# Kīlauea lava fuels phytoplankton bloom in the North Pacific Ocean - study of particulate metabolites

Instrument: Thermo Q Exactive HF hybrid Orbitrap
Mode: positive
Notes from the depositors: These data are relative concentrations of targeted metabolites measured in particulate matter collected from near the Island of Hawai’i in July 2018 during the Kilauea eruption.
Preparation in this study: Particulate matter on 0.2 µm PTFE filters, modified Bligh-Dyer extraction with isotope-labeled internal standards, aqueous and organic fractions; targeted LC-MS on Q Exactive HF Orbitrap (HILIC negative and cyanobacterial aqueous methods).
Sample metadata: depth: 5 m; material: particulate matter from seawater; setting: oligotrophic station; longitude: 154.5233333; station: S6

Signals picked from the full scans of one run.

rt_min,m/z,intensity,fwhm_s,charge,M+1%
7.96,226.1800,2.3e6,3,1,13
7.96,244.1907,1.8e6,3,1,14
8.27,182.1359,1.2e6,27,1,11
8.39,118.0653,5.4e6,30,-,-
8.39,188.0617,2.5e6,20,2,17
8.40,194.1175,1.3e6,788,-,-
8.75,102.0342,2.3e7,537,-,-
8.88,274.2739,1.1e6,4,1,17
8.98,314.1849,1.6e6,3,1,24
9.05,173.0301,1.5e6,477,-,-
9.05,123.0405,1.3e6,25,-,-
9.06,274.2737,6.5e7,4,1,17
9.06,111.0394,5.1e6,297,-,-
9.06,208.0393,3.1e6,506,-,-
9.10,230.2477,2.4e6,4,1,14
9.25,290.2688,1.3e6,4,1,15
9.35,102.5358,2.1e6,526,-,-
9.36,272.2583,8.9e5,4,1,17
9.47,139.0178,1.1e7,475,-,-
9.80,123.0405,1.1e6,48,-,-
10.15,302.3051,3.0e6,4,1,20
10.18,123.0489,1.7e6,476,-,-
10.25,277.1797,1.4e6,3,1,17
10.31,122.5472,1.6e7,487,-,-
10.48,180.0443,2.6e6,410,-,-
10.55,123.0405,9.6e5,29,-,-
10.96,313.1432,2.4e6,3,1,20
10.96,149.0232,1.4e6,4,1,8
11.07,110.0203,6.9e6,582,-,-
11.10,196.0167,8.7e5,449,-,-
11.71,270.2789,1.3e6,3,1,18
11.91,425.2870,1.3e6,3,1,24
12.85,198.0105,2.1e6,503,-,-
13.09,338.3415,9.4e5,3,1,24
13.14,213.9828,9.1e5,461,1,6
13.40,118.0653,5.8e6,29,1,8
14.43,537.5353,1.6e6,4,1,39
14.79,565.5665,1.3e6,5,1,39
14.90,663.4534,1.3e6,3,1,46
17.95,144.9820,2.2e7,613,-,-
17.95,146.9802,9.9e6,605,-,-
